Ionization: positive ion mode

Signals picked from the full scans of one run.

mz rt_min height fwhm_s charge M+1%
638.605 8.48 3.8e3 4 1 49
832.573 8.48 2.2e3 10 - -
384.310 8.48 3.8e3 6 - -
239.145 8.48 2.9e3 11 - -
271.154 8.49 3.1e3 7 - -
283.172 8.49 2.7e3 8 - -
190.109 8.50 4.5e3 5 - -
672.536 8.50 3.4e3 4 - -
236.070 8.50 6.3e3 15 - -
316.927 8.51 6.6e3 2 - -
382.321 8.51 2.9e3 8 - -
669.417 8.51 3.6e3 14 - -
218.148 8.51 3.4e3 8 - -
235.043 8.51 3.3e3 17 - -
607.396 8.51 3.0e3 4 - -
515.352 8.51 3.0e3 3 - -
315.186 8.51 2.7e3 14 - -
734.574 8.51 2.5e3 3 - -
710.510 8.51 2.5e3 6 - -
167.993 8.51 2.4e3 6 - -
626.393 8.51 2.3e3 13 - -
811.594 8.51 2.2e3 15 1 62
294.138 8.51 2.1e3 12 - -
427.303 8.52 7.9e3 79 - -
628.515 8.52 6.2e3 4 1 38
471.332 8.52 4.5e3 17 - -
496.434 8.52 2.4e3 4 - -
468.401 8.52 2.4e3 4 - -
362.901 8.52 2.3e3 5 - -
512.428 8.52 8.5e3 4 1 34
400.302 8.52 2.8e3 18 - -
353.143 8.52 2.5e3 29 - -
382.316 8.52 2.2e3 5 - -
204.124 8.53 3.6e3 34 - -
726.561 8.53 2.8e3 4 - -
274.270 8.53 2.1e3 3 - -
143.958 8.53 2.0e3 18 - -
310.308 8.54 5.0e3 11 - -
190.105 8.54 4.1e3 3 - -
604.436 8.54 2.5e3 10 - -
